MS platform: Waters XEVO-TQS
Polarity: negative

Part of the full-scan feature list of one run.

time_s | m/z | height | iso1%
1089 | 295.193 | 3.8e6 | -
1089 | 264.593 | 3.7e6 | -
1092 | 294.937 | 4.1e6 | -
1092 | 238.729 | 3.5e6 | -
1095 | 312.094 | 4.0e6 | -
1095 | 326.049 | 3.8e6 | -
1095 | 169.267 | 3.7e6 | -
1095 | 353.128 | 3.5e6 | -
1095 | 269.394 | 3.5e6 | -
1097 | 283.926 | 4.0e6 | -
1097 | 135.399 | 3.9e6 | -
1097 | 310.109 | 3.5e6 | -
1097 | 225.093 | 3.4e6 | -
1097 | 137.704 | 3.2e6 | -
1097 | 242.058 | 3.2e6 | -
1100 | 274.708 | 4.3e6 | -
1100 | 241.802 | 2.8e6 | -
1102 | 159.024 | 3.9e6 | -
1102 | 242.250 | 3.7e6 | -
1102 | 116.512 | 3.6e6 | -
1102 | 288.087 | 3.6e6 | -
1105 | 339.621 | 4.2e6 | -
1105 | 284.182 | 4.1e6 | -
1105 | 338.533 | 3.7e6 | -
1105 | 76.561 | 3.6e6 | -
1105 | 336.868 | 3.3e6 | -
1105 | 295.321 | 2.9e6 | -
1108 | 213.313 | 4.2e6 | -
1108 | 220.868 | 3.9e6 | -
1108 | 312.030 | 2.6e6 | -
1110 | 150.765 | 3.5e6 | -
1110 | 217.219 | 3.4e6 | -
1110 | 309.725 | 3.2e6 | -
1113 | 221.124 | 4.1e6 | -
1113 | 276.692 | 3.9e6 | -
1113 | 213.121 | 3.9e6 | -
1113 | 241.994 | 3.4e6 | -
1113 | 140.649 | 3.2e6 | -
1113 | 168.563 | 2.8e6 | -
1116 | 284.374 | 4.3e6 | -
1116 | 94.616 | 4.2e6 | -
1116 | 256.270 | 4.0e6 | -
1116 | 213.185 | 4.0e6 | -
1116 | 255.886 | 3.8e6 | -
1118 | 337.124 | 4.3e6 | -
1118 | 141.225 | 4.0e6 | -
1118 | 114.528 | 3.1e6 | -
1118 | 353.192 | 3.0e6 | -
1121 | 325.665 | 3.8e6 | -
1121 | 220.740 | 3.7e6 | -
1121 | 309.661 | 3.0e6 | -
1124 | 280.661 | 3.2e6 | -
1124 | 337.252 | 2.8e6 | -
1126 | 158.768 | 4.1e6 | -
1126 | 277.204 | 4.1e6 | -
1126 | 337.316 | 3.8e6 | -
1126 | 76.817 | 3.7e6 | -
1126 | 325.921 | 3.3e6 | -
1126 | 178.486 | 3.1e6 | -
1129 | 184.760 | 3.4e6 | -
1131 | 141.097 | 4.2e6 | -
1131 | 310.429 | 3.6e6 | -
1131 | 296.602 | 3.0e6 | -
1134 | 340.069 | 3.8e6 | -
1134 | 137.640 | 3.7e6 | -
1134 | 337.060 | 3.6e6 | -
1134 | 239.049 | 2.7e6 | -
1137 | 295.129 | 3.6e6 | -
1137 | 116.448 | 3.2e6 | -
1139 | 143.402 | 4.1e6 | -
1139 | 95.000 | 3.9e6 | -
1139 | 294.745 | 3.8e6 | -
1139 | 311.966 | 2.9e6 | -
1142 | 297.434 | 4.1e6 | -
1142 | 326.049 | 3.8e6 | -
1142 | 325.857 | 3.7e6 | -
1142 | 95.192 | 3.7e6 | -
1142 | 297.498 | 2.8e6 | -
1142 | 232.519 | 2.6e6 | -
1145 | 309.533 | 3.7e6 | -
1145 | 256.270 | 3.4e6 | -
1145 | 238.793 | 3.3e6 | -
1147 | 216.642 | 3.7e6 | -
1147 | 311.902 | 3.7e6 | -
1147 | 277.268 | 3.7e6 | -
1147 | 141.289 | 3.4e6 | -
1147 | 225.157 | 3.4e6 | -
1147 | 295.001 | 2.9e6 | -
1150 | 221.252 | 3.7e6 | -
1150 | 295.065 | 3.5e6 | -
1150 | 294.873 | 3.4e6 | -
1153 | 338.533 | 4.0e6 | -
1153 | 137.704 | 3.2e6 | -
1155 | 277.204 | 4.2e6 | -
1155 | 118.689 | 4.1e6 | -
1155 | 226.694 | 4.0e6 | -
1158 | 158.832 | 3.8e6 | -
1158 | 311.838 | 3.2e6 | -
1158 | 241.738 | 2.9e6 | -
1158 | 198.653 | 2.8e6 | -
1160 | 225.093 | 4.2e6 | -
1160 | 170.612 | 4.1e6 | -
1160 | 94.680 | 3.6e6 | -
1160 | 336.740 | 3.5e6 | -
1160 | 274.516 | 3.3e6 | -
1160 | 268.626 | 3.2e6 | -
1163 | 268.690 | 3.9e6 | -
1163 | 293.529 | 3.6e6 | -
1163 | 212.929 | 3.2e6 | -
1163 | 309.149 | 3.1e6 | -
1163 | 213.377 | 2.8e6 | -
1166 | 241.546 | 4.3e6 | -
1166 | 267.538 | 3.5e6 | -
1166 | 255.822 | 3.3e6 | -
1166 | 76.945 | 3.1e6 | -
1168 | 142.698 | 4.0e6 | -
1168 | 220.868 | 3.3e6 | -
1168 | 353.320 | 3.0e6 | -
1168 | 225.285 | 2.9e6 | -
1171 | 94.936 | 4.2e6 | -
1171 | 241.482 | 4.1e6 | -
1171 | 326.241 | 4.1e6 | -
1171 | 185.336 | 3.6e6 | -
1174 | 252.941 | 4.0e6 | -
1174 | 196.540 | 3.7e6 | -
1174 | 353.256 | 3.2e6 | -
1174 | 94.744 | 2.9e6 | -
1176 | 212.865 | 4.0e6 | -
1176 | 239.177 | 3.5e6 | -
1176 | 309.277 | 3.2e6 | -
1179 | 242.122 | 4.2e6 | -
1179 | 326.305 | 4.2e6 | -
1179 | 281.301 | 3.9e6 | -
1179 | 179.447 | 3.6e6 | -
1182 | 159.024 | 4.1e6 | -
1182 | 221.252 | 3.6e6 | -
1182 | 308.957 | 3.5e6 | -
1182 | 199.421 | 3.1e6 | -
1184 | 242.186 | 4.2e6 | -
1187 | 312.094 | 3.8e6 | -
1192 | 138.152 | 3.4e6 | -
1192 | 241.738 | 3.0e6 | -
1195 | 276.756 | 3.6e6 | -
1195 | 212.801 | 3.5e6 | -
1195 | 239.113 | 3.5e6 | -
1195 | 311.646 | 3.4e6 | -
1195 | 94.808 | 3.2e6 | -
1195 | 326.369 | 3.1e6 | -
1195 | 232.903 | 3.1e6 | -
1197 | 277.204 | 3.5e6 | -
1197 | 337.316 | 2.7e6 | -
1200 | 293.529 | 4.2e6 | -
1203 | 220.740 | 3.3e6 | -
1203 | 178.486 | 3.1e6 | -
1203 | 220.868 | 3.0e6 | -
1205 | 276.820 | 4.3e6 | -
1205 | 274.580 | 3.7e6 | -
1205 | 150.701 | 3.7e6 | -
1205 | 213.313 | 3.6e6 | -
1205 | 135.399 | 3.6e6 | -
1208 | 339.621 | 3.8e6 | -
1208 | 199.421 | 3.7e6 | -
1208 | 268.114 | 3.5e6 | -
1208 | 140.585 | 3.5e6 | -
1208 | 185.400 | 2.9e6 | -
1208 | 77.137 | 2.5e6 | -
1211 | 337.060 | 3.6e6 | -
1211 | 337.252 | 3.6e6 | -
1211 | 257.167 | 3.5e6 | -
1211 | 137.640 | 3.3e6 | -
1211 | 277.268 | 3.1e6 | -
1213 | 232.967 | 4.0e6 | -
1213 | 309.021 | 4.0e6 | -
1213 | 284.374 | 3.7e6 | -
1213 | 297.434 | 3.5e6 | -
1213 | 268.050 | 3.3e6 | -
1213 | 237.001 | 2.8e6 | -
1216 | 156.591 | 4.1e6 | -
1216 | 255.950 | 3.6e6 | -
1218 | 140.713 | 4.3e6 | -
1218 | 238.793 | 4.0e6 | -
1218 | 257.231 | 3.4e6 | -
1218 | 172.660 | 3.3e6 | -
1221 | 135.399 | 3.9e6 | -
1221 | 284.118 | 3.8e6 | -
1221 | 159.088 | 3.8e6 | -
1221 | 280.917 | 3.6e6 | -
1221 | 281.301 | 3.3e6 | -
1221 | 201.214 | 2.9e6 | -
1224 | 221.188 | 3.9e6 | -
1224 | 173.172 | 3.7e6 | -
1224 | 326.305 | 2.7e6 | -
1226 | 326.241 | 3.8e6 | -
1226 | 196.540 | 3.7e6 | -
1226 | 94.936 | 2.7e6 | -
1229 | 275.284 | 4.0e6 | -
1229 | 281.237 | 3.8e6 | -
1229 | 269.458 | 3.4e6 | -
1229 | 172.596 | 3.2e6 | -
1232 | 325.857 | 3.8e6 | -
